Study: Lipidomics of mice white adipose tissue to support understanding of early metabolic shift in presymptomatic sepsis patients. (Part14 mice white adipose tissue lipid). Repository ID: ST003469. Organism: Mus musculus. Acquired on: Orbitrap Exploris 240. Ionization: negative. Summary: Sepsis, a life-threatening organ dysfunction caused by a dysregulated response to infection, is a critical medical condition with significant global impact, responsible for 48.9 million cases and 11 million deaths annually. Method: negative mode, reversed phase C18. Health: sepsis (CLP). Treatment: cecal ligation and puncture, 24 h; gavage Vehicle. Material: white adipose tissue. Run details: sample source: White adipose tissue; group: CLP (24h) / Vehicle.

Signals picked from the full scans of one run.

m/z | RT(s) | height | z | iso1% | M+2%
577.085 | 86 | 3.0e7 | 1 | 43 | 26
596.009 | 86 | 1.6e7 | 1 | 46 | 56
606.038 | 86 | 9.7e6 | 1 | 48 | 27
585.981 | 86 | 8.1e6 | 1 | 47 | 93
976.150 | 86 | 6.6e6 | 1 | 88 | 89
223.028 | 86 | 5.0e6 | - | - | -
239.060 | 86 | 4.8e6 | - | - | -
1012.127 | 86 | 2.7e6 | 1 | 88 | 108
373.045 | 86 | 2.6e6 | 1 | 33 | 18
202.079 | 86 | 2.0e6 | 1 | 12 | -
993.202 | 86 | 1.4e6 | 1 | 97 | 86
594.014 | 86 | 1.1e6 | 1 | 42 | -
589.977 | 87 | 2.5e6 | 1 | 33 | 15
426.103 | 91 | 1.7e6 | 1 | 18 | 60
581.958 | 91 | 1.1e6 | 1 | 43 | 57
473.074 | 109 | 4.0e6 | 1 | 30 | 17
491.998 | 109 | 2.3e6 | 1 | 32 | 49
481.969 | 109 | 1.3e6 | 1 | 34 | 74
502.027 | 109 | 1.5e6 | 1 | 33 | 18
438.059 | 113 | 1.3e6 | 1 | 22 | 98
568.362 | 116 | 6.6e6 | 1 | 31 | 6
206.973 | 116 | 3.8e6 | 1 | 4 | 2
659.999 | 121 | 8.4e6 | 1 | 57 | 94
663.994 | 121 | 3.1e6 | 1 | 42 | 18
651.104 | 121 | 2.7e7 | 1 | 53 | 37
670.028 | 121 | 1.2e7 | 1 | 51 | 66
1124.187 | 121 | 6.8e6 | 1 | 101 | 96
1162.162 | 121 | 4.1e6 | 1 | 80 | 45
1160.164 | 121 | 3.1e6 | 1 | 103 | -
202.079 | 121 | 2.7e6 | 1 | 14 | -
1141.239 | 121 | 1.7e6 | 1 | 108 | 106
239.060 | 122 | 1.9e7 | - | - | -
223.028 | 122 | 1.3e7 | - | - | -
313.078 | 122 | 8.5e6 | 1 | 24 | 17
680.057 | 122 | 7.2e6 | 1 | 54 | 43
581.140 | 122 | 3.6e6 | 1 | 47 | 38
240.059 | 122 | 2.3e6 | 1 | 10 | -
241.056 | 122 | 2.2e6 | - | - | -
571.111 | 122 | 2.0e6 | 1 | 53 | 63
224.027 | 122 | 1.7e6 | 1 | 8 | -
297.047 | 122 | 1.4e6 | 1 | 21 | 19
225.025 | 122 | 1.3e6 | - | - | -
480.309 | 123 | 3.8e6 | 1 | 24 | 7
327.233 | 123 | 3.1e6 | 1 | 21 | -
454.134 | 124 | 2.3e6 | 1 | 23 | 62
490.111 | 129 | 2.1e6 | 1 | 23 | 93
454.134 | 130 | 4.9e6 | 1 | 24 | 63
445.238 | 130 | 3.4e6 | 1 | 21 | 5
667.533 | 132 | 2.9e7 | 1 | 41 | 10
666.536 | 132 | 6.5e6 | - | - | -
311.169 | 132 | 1.7e6 | 1 | 20 | 4
325.184 | 132 | 1.7e6 | 1 | 20 | 6
421.226 | 132 | 1.1e6 | 1 | 20 | -
567.088 | 135 | 1.7e7 | 1 | 49 | 33
521.082 | 135 | 5.1e6 | 1 | 50 | 33
454.134 | 135 | 4.9e6 | 1 | 21 | 62
303.233 | 135 | 2.8e6 | 1 | 20 | 3
490.111 | 135 | 1.5e6 | 1 | 23 | 96
299.026 | 135 | 1.2e6 | - | - | -
507.121 | 136 | 1.6e6 | 1 | 41 | 26
671.099 | 136 | 4.3e6 | 1 | 57 | 47
447.064 | 137 | 1.5e6 | 1 | 33 | 22
596.009 | 141 | 1.2e7 | 1 | 47 | 60
585.981 | 141 | 8.1e6 | 1 | 45 | 89
589.975 | 141 | 2.5e6 | - | - | -
577.085 | 142 | 1.6e7 | 1 | 43 | 29
606.038 | 142 | 4.8e6 | 1 | 43 | 35
976.149 | 142 | 2.3e6 | - | - | -
600.005 | 142 | 1.8e6 | 1 | 24 | -
978.149 | 142 | 1.6e6 | - | - | -
464.314 | 142 | 1.4e6 | - | - | -
501.087 | 142 | 1.2e6 | - | - | -
524.111 | 142 | 1.1e6 | - | - | -
497.093 | 142 | 9.9e6 | 1 | 38 | 55
575.109 | 142 | 3.9e6 | 1 | 38 | -
923.238 | 142 | 3.8e6 | 1 | 86 | 82
461.116 | 143 | 2.7e8 | 1 | 43 | 26
507.121 | 143 | 1.3e8 | 1 | 44 | 26
202.079 | 143 | 7.1e6 | 1 | 14 | -
465.111 | 143 | 6.1e6 | 1 | 22 | -
389.076 | 143 | 2.6e6 | - | - | -
203.087 | 143 | 2.4e6 | - | - | -
417.071 | 143 | 1.3e6 | 1 | 23 | -
379.158 | 144 | 1.1e6 | - | - | -
325.184 | 145 | 7.0e6 | 1 | 18 | 4
311.169 | 145 | 6.6e6 | 1 | 21 | -
279.233 | 145 | 6.5e6 | 1 | 22 | -
206.973 | 145 | 4.4e6 | 1 | 6 | -
470.161 | 145 | 4.3e6 | 1 | 31 | 6
339.199 | 145 | 3.9e6 | 1 | 19 | -
704.395 | 145 | 3.4e6 | 1 | 44 | -
441.207 | 145 | 2.7e6 | 1 | 26 | -
297.153 | 145 | 2.5e6 | 1 | 22 | -
675.442 | 145 | 2.4e6 | 1 | 41 | -
642.395 | 145 | 2.0e6 | 1 | 46 | 12
484.213 | 145 | 1.3e6 | 1 | 43 | -
938.629 | 145 | 1.3e6 | 1 | 75 | -
413.212 | 145 | 1.3e6 | - | - | -
265.148 | 145 | 1.2e6 | - | - | -
277.184 | 145 | 1.2e6 | - | - | -
694.366 | 145 | 1.2e6 | 1 | 39 | 47
235.926 | 145 | 1.1e6 | - | - | -
909.675 | 145 | 1.1e6 | 1 | 60 | -
440.074 | 145 | 4.0e6 | 1 | 20 | 91
450.103 | 145 | 3.6e6 | 1 | 21 | 61
421.226 | 145 | 2.3e6 | 1 | 29 | -
567.088 | 145 | 2.2e6 | 1 | 53 | 34
460.132 | 145 | 2.0e6 | - | - | -
304.914 | 145 | 2.0e6 | - | - | -
464.153 | 145 | 1.3e6 | 1 | 31 | -
444.068 | 145 | 1.3e6 | - | - | -
671.099 | 146 | 6.7e6 | 1 | 61 | 48
717.105 | 146 | 4.4e6 | 1 | 52 | 45
445.085 | 147 | 1.1e6 | 1 | 42 | 30
744.047 | 176 | 8.6e6 | 1 | 63 | 75
734.018 | 176 | 7.5e6 | 1 | 57 | 100
738.013 | 176 | 3.5e6 | 1 | 42 | -
202.079 | 176 | 3.0e6 | 1 | 14 | -
203.087 | 176 | 1.1e6 | - | - | -
725.122 | 176 | 2.0e7 | 1 | 61 | 47
754.076 | 176 | 5.2e6 | 1 | 65 | 46
1272.225 | 176 | 4.8e6 | 1 | 115 | -
387.097 | 176 | 3.0e6 | 1 | 34 | 20
1308.202 | 176 | 2.4e6 | 1 | 125 | -
681.156 | 176 | 1.5e6 | 1 | 58 | 43
1289.277 | 176 | 1.5e6 | 1 | 111 | -
771.992 | 176 | 1.2e6 | 1 | 51 | -
313.078 | 177 | 3.8e7 | 1 | 22 | 13
655.159 | 177 | 1.8e7 | 1 | 58 | 39
239.060 | 177 | 6.6e6 | - | - | -
645.130 | 177 | 4.1e6 | 1 | 50 | 63
297.047 | 177 | 3.4e6 | - | - | -
223.028 | 177 | 2.9e6 | - | - | -
595.101 | 182 | 2.8e6 | 1 | 51 | 41
482.166 | 183 | 5.3e6 | 1 | 23 | 59
473.270 | 183 | 1.6e6 | 1 | 21 | -
492.194 | 183 | 4.2e6 | 1 | 27 | 29
502.223 | 183 | 2.4e6 | 1 | 26 | 6
311.169 | 183 | 1.7e6 | 1 | 19 | 5
416.074 | 184 | 4.4e6 | 1 | 19 | 94
206.973 | 184 | 2.5e6 | 1 | 5 | 3
426.103 | 184 | 2.1e6 | 1 | 20 | 60
420.068 | 184 | 1.2e6 | 1 | 22 | 14
723.595 | 191 | 7.5e7 | 1 | 45 | 11
722.598 | 191 | 1.7e7 | - | - | -
325.184 | 191 | 8.4e6 | 1 | 23 | 4
311.169 | 191 | 7.8e6 | 1 | 18 | 4
281.249 | 191 | 6.0e6 | 1 | 17 | 2
339.200 | 191 | 4.8e6 | 1 | 20 | 5
393.277 | 191 | 3.5e6 | 1 | 24 | 32
297.153 | 191 | 3.3e6 | 1 | 17 | 3
421.226 | 191 | 3.0e6 | 1 | 26 | -
502.223 | 191 | 2.4e6 | 1 | 31 | 6
791.583 | 191 | 2.1e6 | 1 | 60 | 12
202.079 | 191 | 2.1e6 | 1 | 12 | -
304.914 | 191 | 1.8e6 | 1 | 10 | -
843.489 | 191 | 1.7e6 | 1 | 44 | 45
265.148 | 191 | 1.6e6 | 1 | 17 | -
277.184 | 191 | 1.5e6 | 1 | 16 | -
841.489 | 191 | 1.5e6 | 1 | 66 | -
840.489 | 191 | 1.2e6 | - | - | -
291.200 | 191 | 1.1e6 | 1 | 21 | -
473.270 | 191 | 3.2e6 | 1 | 24 | 5
671.099 | 191 | 1.9e6 | 1 | 64 | 47
442.090 | 193 | 2.1e6 | 1 | 19 | 93
492.195 | 193 | 1.3e6 | 1 | 29 | 30
641.107 | 193 | 4.1e6 | 1 | 58 | 39
482.166 | 194 | 5.1e6 | 1 | 26 | 64
518.142 | 194 | 1.4e6 | 1 | 28 | 98
373.045 | 194 | 1.4e6 | 1 | 30 | 20
581.140 | 195 | 5.9e6 | 1 | 51 | 33
521.082 | 196 | 1.8e7 | 1 | 50 | 32
611.133 | 196 | 6.4e6 | 1 | 56 | 39
647.109 | 196 | 2.6e6 | 1 | 56 | 56
725.125 | 196 | 2.5e6 | 1 | 61 | 43
657.137 | 196 | 2.1e6 | 1 | 57 | 43
710.050 | 196 | 1.2e6 | 1 | 55 | 54
445.084 | 196 | 4.3e7 | 1 | 41 | 24
535.135 | 196 | 4.3e6 | 1 | 46 | 31
571.111 | 196 | 3.4e6 | 1 | 45 | 68
700.020 | 196 | 1.2e6 | 1 | 55 | 70
670.028 | 197 | 7.8e6 | 1 | 48 | 67
651.103 | 197 | 5.8e6 | 1 | 51 | 36
680.057 | 197 | 5.2e6 | 1 | 51 | 36
659.999 | 197 | 2.4e6 | 1 | 56 | 89
223.028 | 200 | 1.6e6 | - | - | -
731.066 | 201 | 1.1e6 | 1 | 64 | 58
717.105 | 202 | 4.1e6 | 1 | 62 | 50
671.099 | 202 | 3.0e6 | 1 | 61 | 44
657.138 | 204 | 1.5e6 | 1 | 58 | 46
744.047 | 208 | 1.2e6 | 1 | 67 | -
756.054 | 208 | 3.4e6 | 1 | 61 | 50
202.079 | 208 | 1.2e6 | 1 | 11 | -
521.082 | 209 | 1.3e7 | 1 | 47 | 31
746.025 | 209 | 7.3e6 | 1 | 61 | 79
727.098 | 209 | 5.5e6 | 1 | 56 | 46
725.125 | 209 | 5.0e6 | 1 | 61 | -
735.996 | 209 | 4.8e6 | 1 | 57 | 102
611.133 | 209 | 3.8e6 | 1 | 52 | 39
739.992 | 209 | 1.8e6 | 1 | 52 | 28
647.109 | 209 | 1.6e6 | 1 | 54 | 79
674.128 | 209 | 1.4e6 | 1 | 62 | 46
799.141 | 225 | 1.4e7 | 1 | 69 | 51
828.095 | 225 | 3.6e6 | 1 | 72 | 62
203.087 | 225 | 1.1e6 | - | - | -
729.177 | 226 | 5.4e7 | 1 | 67 | 50
313.078 | 226 | 3.1e7 | 1 | 22 | 13
239.060 | 226 | 2.0e7 | - | - | -
387.097 | 226 | 1.4e7 | 1 | 29 | 19
223.028 | 226 | 8.3e6 | - | - | -
719.149 | 226 | 6.2e6 | 1 | 65 | 80
1421.264 | 226 | 4.3e6 | 1 | 105 | 73
202.079 | 226 | 3.8e6 | 1 | 10 | -
865.502 | 226 | 3.5e6 | 1 | 64 | 23
1420.264 | 226 | 2.9e6 | - | - | -
240.058 | 226 | 2.8e6 | 1 | 7 | -
297.047 | 226 | 2.6e6 | 1 | 20 | 11
241.056 | 226 | 1.9e6 | - | - | -
755.174 | 226 | 1.8e6 | - | - | -
756.174 | 226 | 1.4e6 | 1 | 66 | 33
224.027 | 226 | 1.1e6 | - | - | -
1456.240 | 227 | 1.8e6 | 1 | 129 | -
1438.316 | 227 | 1.3e6 | 1 | 105 | 82
519.103 | 227 | 3.7e6 | 1 | 43 | 30
818.065 | 228 | 6.9e6 | 1 | 70 | 83
808.037 | 229 | 6.7e6 | 1 | 67 | 109
744.047 | 229 | 1.4e6 | 1 | 60 | 68
580.181 | 241 | 2.8e6 | 1 | 32 | 65
570.153 | 241 | 2.2e6 | 1 | 34 | 97
590.210 | 241 | 1.1e6 | 1 | 33 | 34
595.101 | 244 | 1.1e7 | 1 | 55 | 38
444.106 | 244 | 2.8e6 | 1 | 22 | 93
454.134 | 244 | 1.4e6 | 1 | 25 | 66
655.159 | 247 | 1.4e6 | 1 | 59 | 45
223.028 | 248 | 2.4e6 | - | - | -
297.047 | 248 | 1.2e6 | - | - | -
206.973 | 249 | 1.8e6 | - | - | -
470.121 | 249 | 1.6e6 | 1 | 24 | 92
758.080 | 251 | 1.3e6 | 1 | 53 | 66
739.156 | 252 | 1.6e6 | 1 | 58 | 40
748.052 | 252 | 1.3e6 | 1 | 59 | 95
916.006 | 263 | 1.8e6 | - | - | -
914.009 | 263 | 1.5e6 | 1 | 72 | -
917.007 | 265 | 1.2e6 | 1 | 75 | 42
743.139 | 266 | 4.6e6 | 1 | 69 | 57
671.099 | 268 | 1.8e6 | 1 | 64 | -
755.961 | 268 | 1.5e6 | 1 | 48 | 50
753.964 | 268 | 1.1e6 | 1 | 61 | -
763.992 | 268 | 5.4e6 | 1 | 59 | 102
755.096 | 268 | 4.7e6 | 1 | 63 | 45
774.021 | 268 | 4.4e6 | 1 | 64 | 78
767.988 | 268 | 2.2e6 | 1 | 43 | 24
784.049 | 268 | 1.5e6 | 1 | 63 | 47
542.158 | 270 | 1.1e6 | 1 | 32 | 91
892.084 | 285 | 6.2e6 | 1 | 77 | 99
882.055 | 285 | 6.0e6 | 1 | 76 | -
885.053 | 285 | 4.3e6 | 1 | 82 | 42
873.159 | 286 | 1.2e7 | - | - | -
875.158 | 286 | 6.7e6 | 1 | 51 | 23
902.113 | 286 | 3.3e6 | - | - | -
904.113 | 286 | 2.0e6 | 1 | 55 | 24
803.196 | 287 | 6.9e7 | 1 | 74 | 61
239.060 | 287 | 5.4e7 | - | - | -
223.028 | 287 | 1.8e7 | - | - | -
313.078 | 287 | 9.9e6 | 1 | 20 | 16
387.097 | 287 | 6.4e6 | 1 | 28 | 16
240.059 | 287 | 6.2e6 | 1 | 11 | 9
241.056 | 287 | 5.3e6 | - | - | -
202.079 | 287 | 3.9e6 | 1 | 14 | -
224.027 | 287 | 2.5e6 | 1 | 11 | 7
225.025 | 287 | 2.0e6 | - | - | -
829.193 | 287 | 1.8e6 | 1 | 82 | 59
820.186 | 287 | 1.6e6 | 1 | 80 | 67
203.087 | 287 | 1.1e6 | - | - | -
793.167 | 288 | 6.5e6 | 1 | 70 | 93
874.160 | 289 | 8.2e6 | - | - | -
903.115 | 289 | 2.5e6 | - | - | -
884.053 | 291 | 6.7e6 | - | - | -
789.144 | 297 | 6.4e6 | 1 | 69 | 58
671.099 | 297 | 4.2e6 | 1 | 64 | 51
914.009 | 297 | 3.2e6 | 1 | 77 | -
905.113 | 297 | 2.2e6 | 1 | 74 | 60
743.139 | 298 | 4.1e6 | 1 | 70 | 52
916.007 | 298 | 3.7e6 | 1 | 61 | 49
924.037 | 298 | 1.8e6 | 1 | 72 | 97
905.978 | 298 | 1.3e6 | 1 | 61 | 59
704.026 | 310 | 2.5e6 | 1 | 51 | 96
714.054 | 310 | 3.4e6 | 1 | 55 | 69
695.130 | 310 | 3.2e6 | 1 | 53 | 34
724.083 | 311 | 1.4e6 | 1 | 57 | 41
789.144 | 313 | 1.2e6 | 1 | 77 | 62
881.518 | 314 | 1.6e6 | 1 | 51 | 15
206.973 | 314 | 2.4e6 | - | - | -
544.173 | 314 | 2.2e6 | 1 | 32 | 95
743.139 | 319 | 2.6e7 | 1 | 71 | 61
202.079 | 319 | 1.9e6 | 1 | 11 | -
878.032 | 320 | 7.8e6 | 1 | 72 | 81
857.131 | 320 | 4.4e6 | 1 | 73 | -
870.001 | 320 | 4.3e6 | 1 | 62 | 54
868.003 | 320 | 3.8e6 | 1 | 68 | -
806.134 | 320 | 3.4e6 | 1 | 72 | 59
859.111 | 320 | 3.3e6 | 1 | 80 | 62
779.115 | 320 | 3.1e6 | 1 | 75 | 90
888.061 | 320 | 2.6e6 | 1 | 79 | 57
745.550 | 322 | 2.0e6 | 1 | 47 | 12
822.070 | 327 | 3.4e6 | 1 | 59 | 100
832.099 | 327 | 2.4e6 | 1 | 62 | 74
814.039 | 327 | 1.1e6 | 1 | 54 | 55
813.174 | 327 | 2.8e6 | 1 | 66 | 46
893.155 | 327 | 1.5e6 | 1 | 83 | 69
743.139 | 335 | 5.3e6 | 1 | 67 | 55
878.032 | 335 | 3.7e6 | 1 | 66 | 81
857.518 | 335 | 3.6e6 | 1 | 51 | 16
859.104 | 335 | 1.9e6 | 1 | 68 | 61
888.061 | 335 | 1.8e6 | 1 | 66 | 62
857.132 | 335 | 1.4e6 | 1 | 70 | -
870.001 | 335 | 1.2e6 | 1 | 62 | 47
868.003 | 335 | 1.1e6 | 1 | 70 | -
883.533 | 345 | 1.5e6 | 1 | 53 | 16
1028.049 | 352 | 1.2e6 | 1 | 85 | 104
893.155 | 353 | 1.8e6 | 1 | 84 | 78
789.144 | 360 | 3.8e6 | 1 | 71 | 54
878.032 | 360 | 3.6e6 | 1 | 69 | 87
857.131 | 360 | 2.7e6 | 1 | 69 | -
859.112 | 360 | 2.1e6 | 1 | 81 | 59
779.115 | 360 | 1.2e6 | 1 | 77 | 94
743.139 | 361 | 3.6e6 | 1 | 66 | 57
870.001 | 361 | 3.3e6 | 1 | 57 | 49
868.003 | 361 | 2.6e6 | 1 | 76 | -
800.544 | 362 | 1.3e6 | 1 | 47 | -
856.040 | 367 | 1.5e6 | 1 | 55 | 40
864.070 | 367 | 1.2e6 | 1 | 70 | 85
845.146 | 367 | 1.1e6 | 1 | 71 | 59
797.165 | 368 | 2.2e6 | 1 | 64 | 54
850.559 | 368 | 2.4e6 | 1 | 55 | 16
729.177 | 370 | 1.7e7 | 1 | 65 | 50
521.082 | 370 | 2.7e6 | 1 | 38 | 28
611.133 | 370 | 2.0e6 | 1 | 56 | 43
202.079 | 370 | 3.3e6 | 1 | 16 | -
947.178 | 372 | 9.9e6 | 1 | 85 | 71
867.186 | 372 | 5.3e6 | 1 | 78 | 102
240.059 | 372 | 3.9e6 | 1 | 9 | 5
894.205 | 372 | 2.0e6 | 1 | 83 | 72
224.027 | 372 | 1.5e6 | 1 | 14 | 12
903.211 | 372 | 1.5e6 | 1 | 84 | 59
387.097 | 372 | 1.5e6 | 1 | 35 | 22
877.215 | 372 | 5.1e7 | 1 | 81 | 73
239.060 | 372 | 3.1e7 | - | - | -
313.078 | 372 | 1.4e7 | 1 | 22 | 13
223.028 | 372 | 1.3e7 | - | - | -
241.056 | 372 | 3.3e6 | - | - | -
297.047 | 372 | 1.5e6 | 1 | 22 | 13
225.025 | 372 | 1.3e6 | - | - | -
203.087 | 373 | 1.1e6 | - | - | -
976.132 | 374 | 3.2e6 | 1 | 91 | 74
951.176 | 374 | 2.0e6 | - | - | -
966.103 | 375 | 6.4e6 | 1 | 78 | 95
958.072 | 375 | 6.8e6 | 1 | 67 | 54
956.074 | 375 | 5.3e6 | 1 | 86 | -
800.138 | 381 | 3.4e6 | 1 | 75 | 33
729.177 | 381 | 2.6e7 | 1 | 67 | 50
593.122 | 381 | 1.1e7 | 1 | 54 | 39
810.034 | 381 | 6.8e6 | 1 | 54 | 44
797.165 | 381 | 6.1e6 | 1 | 65 | -
808.037 | 381 | 6.0e6 | 1 | 64 | -
719.149 | 381 | 5.6e6 | 1 | 70 | 84
683.172 | 381 | 5.2e6 | 1 | 63 | 47
746.168 | 381 | 2.9e6 | 1 | 63 | 52
818.065 | 382 | 7.2e6 | 1 | 71 | 83
799.142 | 382 | 4.1e6 | - | - | -
828.094 | 382 | 2.0e6 | 1 | 75 | 52
826.560 | 385 | 3.8e6 | 1 | 54 | 15
818.065 | 395 | 2.3e7 | 1 | 67 | 80
808.037 | 395 | 1.3e7 | 1 | 59 | 105
816.071 | 395 | 1.5e6 | 1 | 69 | -
828.094 | 396 | 1.3e7 | 1 | 65 | 50
799.138 | 396 | 1.2e7 | 1 | 70 | 57
755.174 | 396 | 1.7e6 | 1 | 65 | 52
773.068 | 396 | 1.3e6 | 1 | 55 | 80
719.149 | 397 | 8.3e6 | 1 | 59 | 71
797.165 | 397 | 5.5e6 | 1 | 75 | -
746.168 | 397 | 5.1e6 | 1 | 62 | 48
202.079 | 397 | 3.6e6 | 1 | 12 | -
723.145 | 397 | 2.3e6 | 1 | 32 | -
740.546 | 397 | 1.8e6 | 1 | 44 | 13
593.122 | 398 | 1.2e8 | 1 | 55 | 41
683.172 | 398 | 1.9e7 | 1 | 62 | 47
639.128 | 398 | 3.8e6 | 1 | 56 | 37
729.177 | 398 | 1.7e6 | 1 | 60 | -
203.087 | 398 | 1.2e6 | - | - | -
546.189 | 402 | 7.2e6 | 1 | 29 | 95
550.183 | 402 | 2.3e6 | 1 | 28 | 11
556.217 | 403 | 3.9e6 | 1 | 34 | 60
600.225 | 403 | 1.6e6 | 1 | 49 | 68
206.973 | 404 | 7.6e6 | 1 | 4 | 2
591.329 | 404 | 1.6e6 | 1 | 36 | 8
547.322 | 404 | 1.3e6 | 1 | 35 | 5
815.552 | 409 | 1.3e6 | 1 | 46 | 12
817.157 | 409 | 1.1e6 | 1 | 74 | 68
747.565 | 410 | 1.3e7 | 1 | 46 | 11
